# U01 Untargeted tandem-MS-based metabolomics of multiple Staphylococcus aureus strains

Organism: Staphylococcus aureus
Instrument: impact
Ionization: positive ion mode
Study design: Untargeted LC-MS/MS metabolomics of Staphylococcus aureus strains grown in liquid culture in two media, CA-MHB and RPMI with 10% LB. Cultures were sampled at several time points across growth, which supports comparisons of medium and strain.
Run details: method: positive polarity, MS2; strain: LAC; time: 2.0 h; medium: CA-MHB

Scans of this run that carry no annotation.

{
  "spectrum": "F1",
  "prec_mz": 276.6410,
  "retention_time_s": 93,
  "Mz": [110.072, 120.081, 227.115, 167.081, 185.093, 111.068, 156.067, 231.119, 186.092, 213.091, 169.136, 139.067, 209.105, 223.152],
  "int": [100, 36, 26, 13, 12, 11, 11, 10, 10, 10, 9, 9, 9, 8]
}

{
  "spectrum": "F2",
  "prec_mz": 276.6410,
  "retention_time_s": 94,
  "Mz": [110.069, 120.079, 167.080, 185.090, 227.111, 223.155, 111.070, 86.095, 169.133, 143.114, 139.084, 166.056, 128.069, 186.091],
  "int": [100, 17, 12, 10, 9, 7, 7, 7, 7, 5, 5, 5, 5, 5]
}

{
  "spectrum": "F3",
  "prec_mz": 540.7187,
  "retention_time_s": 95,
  "Mz": [201.123, 262.103, 130.051, 147.078, 229.120, 245.074, 185.056, 202.127, 217.083, 331.166, 256.093, 342.166, 199.073, 227.070],
  "int": [100, 20, 19, 14, 13, 13, 13, 12, 12, 12, 11, 11, 9, 8]
}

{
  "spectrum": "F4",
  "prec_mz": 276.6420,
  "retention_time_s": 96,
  "Mz": [110.069, 227.113, 120.079, 167.078, 185.092, 82.063, 139.083, 186.091, 169.132, 83.058, 213.088, 156.073, 178.132, 93.042],
  "int": [100, 21, 18, 11, 9, 9, 8, 6, 6, 5, 5, 5, 5, 4]
}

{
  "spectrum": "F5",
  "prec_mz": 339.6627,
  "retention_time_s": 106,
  "Mz": [235.081, 304.104, 322.112, 217.071, 190.061, 130.047, 236.085, 189.076, 193.069, 294.119, 110.068, 165.076, 218.053, 147.075],
  "int": [100, 47, 24, 22, 19, 14, 14, 11, 11, 11, 10, 9, 9, 7]
}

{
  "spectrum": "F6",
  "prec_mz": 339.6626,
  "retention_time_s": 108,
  "Mz": [235.080, 304.105, 322.113, 190.060, 217.072, 236.084, 193.070, 294.119, 189.076, 110.071, 181.059, 165.075, 130.048, 148.064],
  "int": [100, 46, 26, 22, 21, 13, 11, 10, 8, 8, 8, 7, 6, 6]
}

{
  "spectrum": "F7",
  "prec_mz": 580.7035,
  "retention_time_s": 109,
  "Mz": [201.122, 130.048, 262.101, 147.074, 185.054, 256.091, 245.076, 228.097, 227.063, 282.110, 229.116, 102.053, 355.163, 484.203],
  "int": [100, 38, 33, 31, 28, 24, 21, 19, 17, 14, 13, 12, 12, 11]
}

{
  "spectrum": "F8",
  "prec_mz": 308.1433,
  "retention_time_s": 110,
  "Mz": [129.101, 222.123, 205.094, 84.078, 139.086, 286.138, 195.111, 240.132, 84.042, 268.124, 199.110, 112.073, 181.096, 177.100],
  "int": [100, 63, 43, 33, 30, 24, 23, 22, 17, 16, 15, 15, 14, 13]
}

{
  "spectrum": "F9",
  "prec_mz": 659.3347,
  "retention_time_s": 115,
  "Mz": [659.340, 243.110, 373.138, 390.164, 384.227, 276.121, 258.109, 171.115, 355.126, 259.094, 271.144, 339.205, 356.111, 642.314],
  "int": [100, 53, 41, 39, 33, 30, 27, 23, 23, 22, 20, 18, 18, 18]
}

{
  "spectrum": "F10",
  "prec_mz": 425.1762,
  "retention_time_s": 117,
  "Mz": [203.101, 231.096, 245.075, 346.124, 134.042, 227.064, 217.082, 328.109, 244.093, 181.061, 140.068, 197.127, 168.064, 251.137],
  "int": [100, 81, 79, 65, 46, 39, 26, 21, 21, 20, 19, 17, 17, 16]
}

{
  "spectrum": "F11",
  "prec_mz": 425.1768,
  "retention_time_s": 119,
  "Mz": [203.102, 245.075, 231.097, 346.124, 227.066, 134.043, 217.080, 251.138, 84.042, 140.068, 185.091, 181.060, 213.091, 328.111],
  "int": [100, 57, 54, 48, 27, 27, 24, 18, 18, 17, 16, 13, 13, 13]
}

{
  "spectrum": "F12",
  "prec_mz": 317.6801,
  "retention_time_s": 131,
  "Mz": [129.100, 136.074, 244.127, 227.101, 119.046, 147.074, 130.049, 247.141, 91.051, 84.079, 210.162, 256.165, 292.166, 173.127],
  "int": [100, 97, 49, 47, 27, 26, 24, 21, 20, 20, 20, 17, 17, 15]
}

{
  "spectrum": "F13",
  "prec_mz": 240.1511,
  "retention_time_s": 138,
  "Mz": [110.069, 178.133, 235.116, 111.072, 95.059, 166.060, 223.151, 190.132, 83.059, 156.073, 148.047, 234.122, 86.095, 125.107],
  "int": [100, 24, 14, 12, 11, 10, 9, 7, 6, 6, 6, 5, 5, 5]
}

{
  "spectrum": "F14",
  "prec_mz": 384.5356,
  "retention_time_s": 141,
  "Mz": [110.069, 266.124, 155.090, 259.134, 235.117, 363.176, 249.098, 183.148, 217.117, 207.123, 237.126, 315.151, 101.069, 286.177],
  "int": [100, 92, 55, 45, 45, 41, 32, 31, 30, 24, 20, 19, 14, 14]
}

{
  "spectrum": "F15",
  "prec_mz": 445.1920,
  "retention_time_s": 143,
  "Mz": [130.049, 102.053, 183.147, 147.075, 241.080, 316.187, 211.141, 142.084, 84.043, 258.106, 201.110, 219.133, 229.101, 342.182],
  "int": [100, 74, 70, 53, 44, 39, 37, 36, 27, 26, 22, 20, 19, 18]
}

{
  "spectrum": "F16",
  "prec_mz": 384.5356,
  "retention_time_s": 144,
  "Mz": [110.069, 266.123, 155.091, 259.133, 363.176, 235.117, 249.097, 207.122, 217.116, 237.124, 183.148, 101.069, 315.151, 345.166],
  "int": [100, 73, 54, 34, 31, 31, 27, 22, 19, 19, 14, 12, 12, 10]
}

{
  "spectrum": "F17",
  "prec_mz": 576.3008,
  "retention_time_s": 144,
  "Mz": [314.170, 217.117, 363.176, 266.123, 235.118, 315.169, 110.069, 155.091, 500.236, 573.314, 259.133, 419.717, 249.096, 229.152],
  "int": [100, 79, 36, 34, 31, 17, 16, 15, 13, 13, 12, 12, 9, 8]
}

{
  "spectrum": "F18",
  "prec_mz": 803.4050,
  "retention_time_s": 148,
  "Mz": [314.170, 576.301, 576.803, 215.138, 217.117, 419.719, 577.305, 315.170, 266.122, 363.175, 628.296, 573.316, 420.222, 468.242],
  "int": [100, 83, 60, 27, 24, 20, 20, 15, 14, 13, 11, 10, 9, 7]
}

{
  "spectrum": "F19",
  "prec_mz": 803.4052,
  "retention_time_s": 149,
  "Mz": [314.170, 576.300, 576.802, 217.116, 215.137, 419.720, 315.170, 577.305, 363.176, 266.123, 628.295, 573.314, 468.245, 420.218],
  "int": [100, 68, 45, 22, 19, 18, 16, 15, 13, 13, 11, 10, 8, 7]
}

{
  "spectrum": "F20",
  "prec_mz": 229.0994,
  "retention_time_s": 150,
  "Mz": [181.096, 125.069, 153.100, 182.098, 126.072],
  "int": [100, 47, 12, 11, 3]
}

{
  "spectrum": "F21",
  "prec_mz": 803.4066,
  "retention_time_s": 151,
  "Mz": [314.170, 576.299, 576.801, 577.305, 215.139, 217.116, 266.124, 419.716, 315.172, 363.178, 628.290, 405.723, 420.219, 573.312],
  "int": [100, 90, 39, 22, 18, 17, 15, 14, 12, 11, 10, 9, 8, 8]
}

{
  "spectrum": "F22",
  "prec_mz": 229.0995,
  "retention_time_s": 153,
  "Mz": [181.095, 125.067, 153.099, 182.097, 126.072, 179.083, 181.133, 98.056],
  "int": [100, 38, 10, 9, 5, 2, 2, 2]
}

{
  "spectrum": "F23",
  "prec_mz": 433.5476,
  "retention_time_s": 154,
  "Mz": [388.167, 221.102, 217.117, 285.101, 110.069, 310.141, 413.157, 349.161, 332.652, 388.668, 363.178, 207.122, 235.116, 278.140],
  "int": [100, 85, 84, 84, 78, 73, 70, 54, 53, 52, 41, 38, 37, 37]
}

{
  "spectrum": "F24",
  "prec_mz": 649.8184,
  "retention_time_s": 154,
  "Mz": [314.169, 217.117, 315.173, 388.171, 363.177, 285.101, 413.157, 235.117, 493.237, 649.820, 388.667, 573.314, 304.150, 215.137],
  "int": [100, 59, 18, 17, 14, 13, 13, 11, 9, 9, 9, 8, 8, 8]
}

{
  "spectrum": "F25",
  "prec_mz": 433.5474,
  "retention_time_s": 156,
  "Mz": [388.167, 217.117, 221.102, 110.069, 285.100, 413.158, 310.141, 349.160, 207.123, 332.651, 278.141, 363.176, 388.667, 235.117],
  "int": [100, 83, 69, 68, 64, 62, 53, 39, 37, 35, 34, 34, 32, 31]
}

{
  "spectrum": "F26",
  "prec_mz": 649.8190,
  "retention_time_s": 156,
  "Mz": [314.170, 217.117, 388.166, 413.158, 235.118, 315.174, 363.176, 285.100, 493.236, 573.322, 221.103, 302.151, 649.824, 647.282],
  "int": [100, 58, 20, 14, 14, 13, 12, 11, 9, 9, 8, 8, 7, 7]
}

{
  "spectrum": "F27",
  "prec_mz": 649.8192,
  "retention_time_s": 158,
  "Mz": [314.170, 217.117, 459.245, 413.157, 199.105, 388.167, 215.139, 315.175, 285.099, 181.094, 261.145, 235.114, 363.179, 493.236],
  "int": [100, 57, 34, 22, 20, 19, 16, 16, 15, 15, 14, 13, 13, 12]
}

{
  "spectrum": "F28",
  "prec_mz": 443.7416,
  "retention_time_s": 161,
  "Mz": [235.117, 217.116, 363.175, 314.169, 391.170, 166.060, 266.125, 236.121, 207.122, 110.069, 294.118, 208.105, 364.178, 296.158],
  "int": [100, 73, 46, 30, 24, 17, 15, 15, 14, 10, 10, 9, 8, 8]
}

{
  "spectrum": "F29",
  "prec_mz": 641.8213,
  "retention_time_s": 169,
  "Mz": [314.170, 217.117, 269.106, 397.164, 363.176, 235.117, 380.169, 315.172, 266.124, 391.171, 380.672, 485.237, 573.313, 641.821],
  "int": [100, 60, 27, 23, 18, 17, 17, 15, 9, 9, 8, 7, 7, 7]
}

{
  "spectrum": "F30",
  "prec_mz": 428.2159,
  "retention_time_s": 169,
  "Mz": [269.105, 110.069, 397.164, 217.117, 380.169, 266.124, 235.118, 363.175, 302.144, 324.653, 155.091, 166.059, 241.110, 252.078],
  "int": [100, 84, 68, 51, 50, 49, 43, 39, 35, 31, 31, 30, 26, 24]
}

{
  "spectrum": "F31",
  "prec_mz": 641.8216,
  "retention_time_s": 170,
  "Mz": [314.169, 217.116, 269.105, 397.166, 363.175, 380.169, 235.118, 315.172, 573.314, 485.237, 266.123, 641.819, 631.272, 324.653],
  "int": [100, 68, 33, 25, 21, 19, 17, 17, 9, 8, 8, 8, 7, 7]
}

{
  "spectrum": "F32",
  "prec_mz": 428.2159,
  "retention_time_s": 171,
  "Mz": [269.106, 110.069, 397.163, 266.124, 217.115, 235.118, 380.170, 363.177, 302.144, 155.091, 324.655, 166.059, 252.080, 207.123],
  "int": [100, 67, 59, 54, 49, 44, 40, 36, 36, 32, 31, 27, 22, 22]
}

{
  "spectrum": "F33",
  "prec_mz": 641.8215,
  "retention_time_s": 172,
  "Mz": [314.171, 217.118, 397.165, 269.107, 363.176, 235.120, 380.171, 315.169, 252.078, 391.174, 631.277, 183.146, 110.070, 266.124],
  "int": [100, 81, 27, 27, 20, 20, 19, 13, 10, 8, 8, 8, 8, 7]
}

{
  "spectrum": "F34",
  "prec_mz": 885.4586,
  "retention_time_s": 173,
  "Mz": [215.137, 385.244, 272.159, 386.247, 216.140, 339.240, 268.165, 367.232, 273.163, 155.080],
  "int": [100, 89, 23, 18, 10, 4, 4, 3, 3, 2]
}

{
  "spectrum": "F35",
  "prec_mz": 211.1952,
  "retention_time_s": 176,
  "Mz": [154.083, 154.068, 138.135, 183.153, 98.053, 155.090, 153.074, 155.144, 155.072, 155.164, 153.046, 86.108, 114.101, 184.157],
  "int": [100, 88, 52, 40, 23, 12, 12, 11, 10, 10, 10, 9, 9, 8]
}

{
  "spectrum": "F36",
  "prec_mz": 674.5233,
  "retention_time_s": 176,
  "Mz": [244.132, 504.252, 233.131, 245.134, 147.077, 261.126, 505.256, 268.168, 407.198, 227.105],
  "int": [100, 25, 12, 11, 8, 7, 7, 5, 4, 3]
}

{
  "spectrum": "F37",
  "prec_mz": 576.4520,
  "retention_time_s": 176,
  "Mz": [314.175, 217.122, 363.182, 235.121, 266.127, 428.219, 331.164, 155.093, 315.170, 500.244, 110.070, 419.724, 226.120, 245.132],
  "int": [100, 87, 39, 39, 36, 26, 23, 17, 17, 16, 14, 13, 13, 12]
}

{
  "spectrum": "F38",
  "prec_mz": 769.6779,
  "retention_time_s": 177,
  "Mz": [215.137, 215.221, 385.110, 385.387, 272.158, 215.067, 385.229, 385.171, 385.300, 385.333, 385.264, 216.142, 155.082, 272.251],
  "int": [100, 24, 24, 24, 23, 20, 18, 17, 17, 16, 16, 14, 6, 6]
}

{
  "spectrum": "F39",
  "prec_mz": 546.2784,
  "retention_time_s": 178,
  "Mz": [340.135, 217.138, 209.093, 199.108, 181.097, 227.103, 104.052, 201.106, 229.102, 189.123, 341.139, 425.225, 358.143, 245.132],
  "int": [100, 54, 45, 38, 36, 27, 25, 22, 20, 19, 19, 19, 15, 13]
}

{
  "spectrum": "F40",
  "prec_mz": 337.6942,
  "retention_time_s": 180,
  "Mz": [147.082, 244.133, 244.143, 143.123, 130.055, 233.139, 136.080, 227.110, 261.145, 245.151, 245.131, 234.146, 144.128, 137.084],
  "int": [100, 87, 85, 84, 80, 68, 56, 32, 15, 14, 12, 12, 8, 8]
}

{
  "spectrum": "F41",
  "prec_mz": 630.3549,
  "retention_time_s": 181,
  "Mz": [244.173, 244.109, 147.096, 147.066, 245.108, 245.175, 245.140, 391.273, 391.154, 227.127, 227.091, 240.169, 387.158, 240.126],
  "int": [100, 91, 17, 15, 14, 13, 12, 9, 8, 8, 8, 7, 7, 7]
}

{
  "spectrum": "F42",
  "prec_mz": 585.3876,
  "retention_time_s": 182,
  "Mz": [344.201, 344.170, 227.112, 227.099, 199.116, 229.128, 226.128, 226.115, 345.204, 131.119, 242.161, 242.142, 345.169, 486.290],
  "int": [100, 98, 63, 60, 43, 29, 28, 27, 18, 18, 16, 16, 16, 14]
}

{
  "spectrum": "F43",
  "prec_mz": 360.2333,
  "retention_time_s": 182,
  "Mz": [229.175, 229.137, 104.048, 104.056, 183.163, 230.181, 183.137, 230.162, 230.142, 181.109, 120.088, 181.080, 116.076, 116.065],
  "int": [100, 92, 18, 18, 13, 11, 11, 10, 10, 9, 8, 8, 7, 7]
}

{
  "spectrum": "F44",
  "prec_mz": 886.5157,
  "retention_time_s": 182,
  "Mz": [670.264, 670.437, 671.440, 671.263, 324.118, 653.405, 671.336, 653.235, 653.295, 324.180, 324.199, 437.302, 437.189, 296.128],
  "int": [100, 92, 38, 38, 24, 24, 23, 20, 18, 17, 17, 16, 15, 10]
}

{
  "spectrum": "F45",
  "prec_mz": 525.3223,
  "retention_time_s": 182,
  "Mz": [244.138, 147.070, 245.126, 227.105, 130.051, 226.121, 115.094, 246.134, 217.129, 228.096, 246.121, 86.087, 379.221, 314.172],
  "int": [100, 28, 14, 13, 7, 6, 3, 3, 2, 2, 2, 2, 2, 2]
}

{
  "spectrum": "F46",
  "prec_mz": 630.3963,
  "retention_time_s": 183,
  "Mz": [244.136, 147.078, 245.128, 240.144, 391.214, 227.113, 369.199, 387.195, 387.223, 129.103, 222.118, 120.078, 484.282, 344.182],
  "int": [100, 18, 17, 10, 10, 8, 6, 6, 6, 4, 4, 4, 4, 3]
}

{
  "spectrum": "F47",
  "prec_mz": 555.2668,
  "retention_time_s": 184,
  "Mz": [245.151, 245.058, 244.167, 244.072, 136.095, 136.044, 120.098, 283.189, 120.053, 246.062, 283.083, 246.154, 211.095, 211.176],
  "int": [100, 84, 24, 22, 18, 17, 13, 11, 11, 11, 10, 10, 6, 5]
}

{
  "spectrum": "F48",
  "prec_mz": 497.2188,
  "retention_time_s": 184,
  "Mz": [186.109, 186.124, 284.110, 156.066, 110.060, 155.062, 397.201, 141.092, 169.074, 267.091, 285.112, 249.100, 226.140, 217.101],
  "int": [100, 88, 61, 55, 42, 37, 31, 29, 29, 28, 26, 23, 23, 22]
}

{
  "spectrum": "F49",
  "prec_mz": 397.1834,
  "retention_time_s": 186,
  "Mz": [229.142, 183.133, 266.113, 266.096, 169.045, 183.056, 141.054, 127.077, 351.210, 155.071, 351.160, 84.036, 110.062, 230.147],
  "int": [100, 55, 31, 27, 25, 22, 21, 15, 14, 13, 12, 10, 10, 10]
}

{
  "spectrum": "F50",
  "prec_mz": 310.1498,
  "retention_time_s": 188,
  "Mz": [244.160, 147.109, 120.077, 217.128, 130.082, 129.098, 226.149, 104.049, 300.164, 245.162, 84.077, 245.122, 209.125, 218.131],
  "int": [100, 46, 44, 40, 35, 21, 19, 16, 16, 16, 11, 11, 6, 6]
}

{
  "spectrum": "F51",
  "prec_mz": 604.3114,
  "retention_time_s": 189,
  "Mz": [261.117, 489.224, 326.164, 227.097, 233.123, 197.124, 169.129, 360.184, 136.071, 441.226, 490.227, 461.231, 262.120, 327.167],
  "int": [100, 94, 88, 79, 66, 59, 49, 43, 39, 29, 27, 19, 16, 14]
}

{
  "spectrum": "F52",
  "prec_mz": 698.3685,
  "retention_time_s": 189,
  "Mz": [312.185, 217.113, 528.291, 211.139, 318.159, 183.144, 482.286, 268.159, 294.175, 313.188, 529.295, 383.221, 199.103, 483.288],
  "int": [100, 68, 61, 48, 44, 36, 27, 24, 19, 17, 16, 16, 9, 8]
}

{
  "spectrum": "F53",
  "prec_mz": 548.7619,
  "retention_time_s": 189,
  "Mz": [229.149, 241.076, 369.134, 244.088, 240.093, 213.082, 226.077, 159.088, 258.104, 195.072, 230.151, 243.103, 183.143, 438.152],
  "int": [100, 38, 30, 23, 22, 21, 21, 19, 18, 17, 17, 17, 14, 14]
}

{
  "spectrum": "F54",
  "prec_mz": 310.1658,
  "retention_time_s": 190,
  "Mz": [244.164, 147.111, 217.132, 120.079, 130.085, 129.100, 104.052, 245.168, 226.152, 300.170, 84.078, 245.126, 206.097, 218.135],
  "int": [100, 43, 41, 39, 31, 23, 16, 15, 15, 14, 12, 10, 9, 9]
}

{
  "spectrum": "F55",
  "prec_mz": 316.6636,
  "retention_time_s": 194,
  "Mz": [302.148, 188.069, 129.100, 127.084, 205.097, 146.059, 130.064, 303.150, 159.089, 84.078, 209.124, 104.051, 170.061, 226.154],
  "int": [100, 93, 82, 44, 31, 25, 24, 22, 21, 20, 12, 10, 10, 9]
}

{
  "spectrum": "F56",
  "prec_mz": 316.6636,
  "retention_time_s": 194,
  "Mz": [302.149, 188.069, 129.101, 205.095, 127.084, 130.063, 84.078, 303.151, 159.091, 146.057, 189.072, 110.069, 209.126, 86.094],
  "int": [100, 94, 79, 43, 43, 35, 32, 23, 20, 19, 15, 15, 14, 13]
}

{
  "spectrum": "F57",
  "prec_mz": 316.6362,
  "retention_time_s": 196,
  "Mz": [188.052, 302.122, 129.089, 127.074, 130.051, 205.078, 84.072, 110.058, 120.069, 86.087, 170.043, 146.044, 159.077, 144.067],
  "int": [100, 99, 70, 45, 32, 30, 27, 23, 20, 18, 18, 16, 16, 15]
}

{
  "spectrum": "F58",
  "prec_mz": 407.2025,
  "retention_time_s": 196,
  "Mz": [215.119, 262.116, 359.159, 243.111, 147.098, 129.089, 86.087, 341.151, 213.066, 244.108, 130.072, 197.109, 216.119, 245.090],
  "int": [100, 93, 79, 33, 29, 23, 23, 22, 21, 19, 17, 16, 16, 16]
}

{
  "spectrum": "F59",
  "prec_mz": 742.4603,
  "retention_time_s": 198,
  "Mz": [496.137, 284.136, 496.315, 383.095, 284.058, 383.226, 397.237, 383.141, 397.108, 284.097, 397.134, 397.186, 468.320, 595.392],
  "int": [100, 94, 90, 86, 81, 77, 77, 70, 59, 57, 57, 41, 40, 37]
}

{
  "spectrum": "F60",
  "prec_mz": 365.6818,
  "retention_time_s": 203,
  "Mz": [110.070, 120.081, 129.099, 183.149, 147.115, 86.092, 244.169, 136.073, 222.118, 132.046, 155.086, 216.098, 244.136, 235.112],
  "int": [100, 34, 28, 22, 21, 19, 16, 14, 14, 13, 12, 12, 12, 11]
}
